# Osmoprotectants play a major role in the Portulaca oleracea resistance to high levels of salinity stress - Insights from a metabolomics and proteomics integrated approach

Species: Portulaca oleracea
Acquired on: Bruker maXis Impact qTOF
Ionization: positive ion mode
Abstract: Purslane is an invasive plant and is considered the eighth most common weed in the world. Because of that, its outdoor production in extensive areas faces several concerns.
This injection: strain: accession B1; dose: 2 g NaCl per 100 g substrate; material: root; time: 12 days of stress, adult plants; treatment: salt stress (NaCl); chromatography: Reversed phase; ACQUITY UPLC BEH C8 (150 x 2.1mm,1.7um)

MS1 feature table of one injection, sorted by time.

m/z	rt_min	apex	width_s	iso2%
438.4	8.19	8.9e2	21	-
301.1	8.20	1.5e3	6	-
778.2	8.20	1.3e3	48	-
359.3	8.20	1.0e3	7	-
308.2	8.21	9.1e2	17	-
371.3	8.22	2.3e3	3	-
482.4	8.22	1.2e3	17	-
327.2	8.23	1.3e3	2	-
797.2	8.23	8.2e2	7	-
1222.0	8.23	1.8e3	209	-
372.3	8.23	1.4e3	12	-
722.5	8.23	8.7e2	5	-
430.9	8.24	1.0e3	12	-
388.2	8.24	1.0e3	33	-
596.5	8.25	1.7e3	11	-
362.9	8.25	1.5e3	5	-
327.2	8.25	1.4e3	2	-
468.4	8.25	9.2e2	44	-
712.7	8.25	8.8e2	8	-
597.4	8.26	1.2e3	15	-
700.8	8.26	8.4e2	19	-
611.4	8.27	2.0e3	8	-
307.2	8.28	2.0e3	2	-
609.4	8.28	9.2e2	14	-
581.5	8.28	1.7e3	15	-
306.1	8.28	1.7e3	17	-
372.9	8.28	9.4e2	10	-
894.3	8.28	8.8e2	3	-
550.6	8.28	8.6e2	21	-
551.4	8.29	1.6e3	15	-
762.6	8.29	1.1e3	16	-
1012.7	8.29	9.9e2	24	-
797.6	8.29	9.1e2	7	-
662.1	8.29	9.1e2	7	-
750.6	8.30	9.0e2	11	-
734.7	8.31	1.2e3	13	-
719.9	8.31	9.8e2	15	-
371.3	8.32	2.5e3	4	-
530.5	8.32	1.7e3	12	-
471.8	8.32	9.0e2	2	-
307.2	8.33	2.1e3	4	-
712.7	8.33	1.0e3	4	-
758.2	8.33	9.9e2	2	-
867.6	8.33	9.0e2	15	-
482.4	8.33	1.3e3	5	-
293.2	8.33	1.3e3	27	-
567.4	8.34	1.0e3	14	-
362.9	8.35	1.7e3	10	-
327.2	8.35	1.4e3	3	-
926.2	8.35	1.1e3	24	-
896.6	8.35	1.1e3	22	-
430.9	8.35	9.6e2	13	-
664.5	8.35	8.4e2	39	-
471.8	8.38	1.1e3	4	-
797.6	8.39	8.8e2	5	-
894.3	8.40	8.8e2	10	-
307.2	8.41	2.5e3	11	-
327.2	8.42	1.3e3	6	-
855.6	8.42	1.0e3	24	-
984.2	8.42	9.5e2	10	-
297.2	8.42	8.6e2	5	-
816.9	8.43	1.1e3	57	-
817.3	8.43	9.8e2	5	-
431.2	8.43	9.2e2	10	-
301.1	8.43	1.5e3	11	-
739.9	8.43	8.4e2	5	-
984.7	8.43	8.4e2	7	-
406.3	8.44	1.1e3	18	-
461.4	8.45	8.8e2	11	-
486.3	8.46	9.0e2	24	-
780.6	8.47	1.1e3	7	-
751.5	8.47	9.2e2	15	-
894.6	8.48	8.0e2	6	-
353.3	8.48	1.1e3	18	-
778.6	8.49	1.0e3	6	-
925.7	8.49	1.0e3	51	-
360.3	8.49	8.3e2	2	-
810.1	8.49	8.2e2	4	-
327.2	8.50	1.6e3	5	-
362.9	8.51	1.6e3	2	-
324.1	8.51	1.1e3	40	-
809.6	8.52	1.3e3	10	-
954.7	8.53	9.2e2	30	-
897.1	8.53	8.1e2	15	-
339.3	8.54	1.1e3	4	-
430.9	8.55	1.1e3	14	-
307.0	8.56	1.6e3	7	-
327.2	8.56	1.5e3	3	-
378.9	8.56	1.1e3	40	-
722.5	8.56	8.4e2	14	-
758.6	8.56	8.0e2	8	-
482.4	8.57	1.1e3	24	-
471.8	8.57	1.1e3	24	-
839.1	8.57	9.2e2	11	-
1012.7	8.57	8.8e2	10	-
777.9	8.58	8.5e2	10	-
285.0	8.58	1.9e3	40	-
362.9	8.58	1.6e3	8	-
623.0	8.58	1.0e3	5	-
758.9	8.58	9.0e2	29	-
752.0	8.58	9.0e2	4	-
473.8	8.59	1.2e3	42	-
301.1	8.60	1.7e3	7	-
327.2	8.61	1.1e3	4	-
293.2	8.63	1.3e3	12	-
875.0	8.63	1.1e3	7	-
549.4	8.63	9.2e2	18	-
983.7	8.63	9.0e2	19	-
797.2	8.63	8.9e2	3	-
307.2	8.63	2.1e3	3	-
323.1	8.65	2.5e3	3	-
526.4	8.65	9.2e2	6	-
327.2	8.66	1.6e3	5	-
354.3	8.66	1.1e3	53	-
297.9	8.66	8.1e2	8	-
913.7	8.67	1.0e3	4	-
360.3	8.67	8.9e2	12	-
301.1	8.68	1.7e3	4	-
700.8	8.68	1.2e3	34	-
868.1	8.68	8.6e2	12	-
362.9	8.68	1.4e3	3	-
397.3	8.68	8.4e2	14	-
778.2	8.69	1.2e3	46	-
797.6	8.69	1.0e3	16	-
457.3	8.70	2.0e3	30	-
838.6	8.70	1.2e3	43	-
330.9	8.70	8.3e2	4	-
780.6	8.72	9.2e2	6	-
430.9	8.73	1.0e3	4	-
388.2	8.73	8.6e2	5	-
431.2	8.73	9.1e2	30	-
362.9	8.74	1.4e3	4	-
526.4	8.75	9.7e2	5	-
894.3	8.76	1.0e3	19	-
751.5	8.77	1.2e3	20	-
327.2	8.78	1.6e3	12	-
362.9	8.78	1.3e3	6	-
855.6	8.78	1.1e3	4	-
664.5	8.78	9.9e2	35	-
433.3	8.78	9.2e2	15	-
301.1	8.78	1.9e3	11	-
722.5	8.78	9.0e2	3	-
430.9	8.78	8.8e2	7	-
661.8	8.79	9.6e2	7	-
810.1	8.79	8.2e2	5	-
388.2	8.80	9.7e2	10	-
739.2	8.80	9.6e2	6	-
797.9	8.81	1.0e3	14	-
859.6	8.81	9.7e2	13	-
549.4	8.82	8.3e2	7	-
363.3	8.83	8.0e2	6	-
835.9	8.83	9.1e2	11	-
777.9	8.84	9.0e2	5	-
307.2	8.85	2.3e3	4	-
856.0	8.86	8.8e2	7	-
430.9	8.87	1.1e3	17	-
509.8	8.87	9.6e2	9	-
762.6	8.88	1.0e3	7	-
623.0	8.88	8.7e2	9	-
461.4	8.88	8.8e2	25	-
855.6	8.88	8.4e2	7	-
362.9	8.89	1.9e3	9	-
955.2	8.89	1.0e3	45	-
722.5	8.89	9.7e2	8	-
875.6	8.89	8.3e2	16	-
397.3	8.90	9.2e2	17	-
285.0	8.91	1.8e3	22	-
301.1	8.91	1.6e3	5	-
983.7	8.91	8.8e2	10	-
894.7	8.91	8.2e2	12	-
339.3	8.92	1.2e3	25	-
642.8	8.92	8.7e2	8	-
867.6	8.93	1.0e3	19	-
550.6	8.93	9.6e2	21	-
1042.2	8.93	8.6e2	6	-
984.2	8.93	8.3e2	8	-
875.0	8.94	8.6e2	7	-
491.8	8.98	1.3e3	16	-
797.2	8.99	8.0e2	4	-
758.9	9.00	1.2e3	45	-
1041.7	9.00	9.0e2	8	-
509.8	9.00	8.1e2	3	-
739.9	9.01	1.0e3	3	-
810.1	9.01	1.0e3	12	-
359.3	9.01	9.9e2	21	-
926.2	9.01	8.4e2	17	-
468.4	9.01	8.4e2	5	-
327.2	9.02	1.8e3	7	-
301.1	9.02	1.8e3	4	-
797.6	9.02	1.1e3	51	-
362.9	9.03	1.1e3	3	-
308.2	9.03	8.8e2	25	-
1012.7	9.03	8.2e2	19	-
984.2	9.04	9.1e2	13	-
836.3	9.05	1.1e3	26	-
506.9	9.05	8.4e2	3	-
433.3	9.06	8.9e2	3	-
471.8	9.07	9.6e2	7	-
327.2	9.07	1.5e3	5	-
486.3	9.07	1.0e3	99	-
324.1	9.09	1.2e3	33	-
758.2	9.09	9.2e2	12	-
875.0	9.10	9.3e2	6	-
954.7	9.10	9.1e2	41	-
817.3	9.10	8.4e2	6	-
719.9	9.11	1.1e3	31	-
1013.2	9.11	1.1e3	13	-
681.5	9.11	8.1e2	20	-
913.7	9.12	1.0e3	7	-
378.9	9.12	9.8e2	24	-
1042.2	9.12	8.3e2	10	-
307.2	9.13	2.0e3	8	-
739.5	9.13	1.0e3	12	-
914.0	9.13	9.6e2	6	-
509.8	9.13	8.2e2	7	-
327.2	9.14	1.9e3	8	-
301.1	9.14	1.8e3	12	-
362.9	9.15	1.3e3	10	-
368.4	9.15	1.0e3	12	-
778.2	9.15	8.9e2	12	-
368.9	9.16	1.1e3	4	-
353.3	9.16	9.0e2	28	-
855.6	9.16	8.2e2	7	-
360.3	9.17	8.9e2	25	-
406.3	9.17	1.1e3	5	-
777.9	9.17	8.4e2	7	-
868.1	9.18	1.1e3	16	-
797.9	9.19	8.0e2	7	-
720.2	9.20	1.0e3	17	-
894.3	9.20	8.2e2	6	-
762.6	9.21	1.1e3	9	-
751.5	9.21	1.0e3	21	-
700.5	9.21	1.0e3	10	-
875.2	9.22	9.2e2	5	-
913.7	9.22	8.7e2	4	-
430.9	9.23	1.1e3	3	-
758.5	9.23	8.8e2	11	-
550.6	9.23	8.8e2	13	-
372.9	9.24	1.0e3	2	-
867.6	9.24	9.3e2	29	-
299.2	9.25	9.9e2	4	-
327.2	9.26	1.9e3	4	-
859.6	9.27	1.0e3	10	-
762.6	9.28	1.1e3	6	-
693.5	9.28	9.6e2	22	-
719.9	9.28	9.2e2	13	-
914.0	9.28	8.3e2	3	-
362.9	9.29	1.5e3	8	-
739.5	9.29	9.8e2	34	-
875.6	9.29	9.5e2	16	-
847.6	9.30	9.4e2	14	-
681.2	9.30	8.9e2	13	-
809.6	9.30	8.9e2	43	-
430.9	9.30	8.7e2	4	-
293.2	9.31	1.5e3	32	-
923.0	9.31	1.1e3	27	-
777.9	9.32	1.0e3	9	-
297.9	9.32	8.0e2	7	-
301.1	9.32	1.8e3	11	-
327.2	9.32	1.7e3	6	-
473.8	9.32	1.1e3	23	-
438.4	9.32	1.1e3	46	-
367.1	9.34	9.8e2	18	-
863.6	9.34	9.7e2	6	-
431.2	9.35	1.1e3	39	-
700.8	9.36	1.2e3	27	-
780.6	9.36	9.6e2	26	-
781.1	9.36	8.6e2	9	-
762.6	9.37	9.9e2	5	-
362.9	9.37	9.8e2	8	-
327.2	9.38	1.6e3	6	-
984.2	9.38	9.9e2	5	-
778.2	9.38	8.4e2	3	-
642.5	9.38	8.1e2	4	-
285.0	9.39	2.2e3	12	-
894.3	9.39	9.7e2	8	-
836.3	9.39	8.4e2	12	-
1012.7	9.39	8.1e2	27	-
307.2	9.40	2.2e3	5	-
681.5	9.40	1.5e3	8	-
430.9	9.40	1.2e3	6	-
297.2	9.41	8.4e2	3	-
664.5	9.42	1.1e3	10	-
315.2	9.42	1.0e3	38	-
425.4	9.42	8.9e2	6	-
913.7	9.42	8.7e2	8	-
875.0	9.42	8.4e2	6	-
442.4	9.42	1.2e3	3	-
362.9	9.44	1.3e3	9	-
670.6	9.47	1.3e3	13	-
379.0	9.48	2.1e3	5	-
531.9	9.48	1.9e3	6	-
327.2	9.48	1.5e3	2	-
339.3	9.48	1.3e3	66	-
297.9	9.48	1.2e3	15	-
295.9	9.48	1.2e3	6	-
388.2	9.48	8.8e2	35	-
430.9	9.48	8.1e2	4	-
351.0	9.49	1.7e3	4	-
499.9	9.49	1.4e3	4	-
485.8	9.49	1.3e3	6	-
523.9	9.49	1.2e3	46	-
425.4	9.49	1.2e3	8	-
470.8	9.49	1.1e3	8	-
336.9	9.49	9.4e2	8	-
301.1	9.50	1.4e3	10	-
722.5	9.50	1.1e3	30	-
700.5	9.50	8.9e2	8	-
838.6	9.50	8.3e2	17	-
294.9	9.51	2.3e3	2	-
359.3	9.51	9.4e2	15	-
442.4	9.52	1.6e3	2	-
327.2	9.52	1.6e3	2	-
511.8	9.52	9.5e2	2	-
896.6	9.52	8.8e2	51	-
453.8	9.53	2.4e3	10	-
513.8	9.53	1.8e3	9	-
495.8	9.53	1.2e3	13	-
471.9	9.53	1.1e3	8	-
482.4	9.53	1.1e3	72	-
469.8	9.53	1.0e3	5	-
926.7	9.53	9.2e2	4	-
720.2	9.53	8.5e2	8	-
307.2	9.54	2.1e3	5	-
809.6	9.54	8.3e2	6	-
623.0	9.54	8.3e2	20	-
301.1	9.55	1.7e3	2	-
642.8	9.55	8.1e2	6	-
1522.0	9.56	1.3e3	14	-
467.8	9.56	8.5e2	4	-
739.2	9.57	9.4e2	4	-
509.8	9.57	8.0e2	11	-
442.5	9.57	1.9e3	4	-
379.0	9.57	1.8e3	3	-
428.8	9.57	1.2e3	3	-
503.8	9.57	9.0e2	4	-
490.8	9.57	8.2e2	8	-
443.5	9.58	1.3e3	13	-
362.9	9.58	1.2e3	5	-
816.9	9.58	9.0e2	20	-
365.4	9.59	1.8e3	11	-
425.4	9.59	1.3e3	4	-
778.6	9.59	9.0e2	3	-
894.3	9.60	9.2e2	7	-
463.4	9.60	8.8e2	13	-
285.0	9.61	1.5e3	11	-
1100.3	9.61	8.0e2	8	-
549.4	9.62	1.1e3	19	-
362.9	9.62	1.3e3	6	-
954.7	9.62	8.9e2	6	-
836.3	9.62	8.0e2	7	-
1042.2	9.64	8.9e2	3	-
293.2	9.65	1.4e3	28	-
353.3	9.65	8.4e2	20	-
751.5	9.66	9.5e2	10	-
367.1	9.66	9.2e2	4	-
388.2	9.66	8.4e2	4	-
301.1	9.67	1.6e3	12	-
327.2	9.67	1.5e3	3	-
868.1	9.67	9.4e2	18	-
700.8	9.67	9.6e2	25	-
307.2	9.68	2.4e3	10	-
491.5	9.68	1.3e3	16	-
897.1	9.68	1.0e3	41	-
896.6	9.68	8.5e2	2	-
955.2	9.69	8.1e2	10	-
777.9	9.70	9.0e2	8	-
406.3	9.71	8.9e2	4	-
1042.2	9.71	8.5e2	6	-
663.5	9.72	1.3e3	74	-
430.9	9.72	1.0e3	14	-
810.1	9.72	9.3e2	3	-
662.1	9.72	8.8e2	14	-
642.8	9.72	8.2e2	3	-
433.3	9.72	1.1e3	15	-
461.4	9.72	1.1e3	42	-
388.2	9.72	8.7e2	10	-
954.7	9.75	9.0e2	12	-
327.1	9.76	1.9e3	10	-
762.6	9.76	8.6e2	8	-
720.2	9.76	8.3e2	7	-
896.6	9.77	9.6e2	25	-
354.3	9.77	9.4e2	9	-
451.5	9.77	1.6e3	17	-
315.2	9.77	9.9e2	18	-
836.3	9.77	9.7e2	15	-
359.3	9.77	8.4e2	4	-
810.0	9.78	9.1e2	4	-
664.5	9.78	8.4e2	10	-
739.9	9.78	8.2e2	25	-
856.7	9.79	1.1e3	14	-
367.1	9.79	8.9e2	2	-
509.8	9.79	8.1e2	3	-
301.1	9.80	1.4e3	3	-
926.2	9.80	8.4e2	9	-
289.2	9.81	1.8e3	2	-
778.2	9.82	1.2e3	19	-
913.7	9.82	1.0e3	10	-
838.6	9.82	8.6e2	16	-
436.5	9.82	8.4e2	19	-
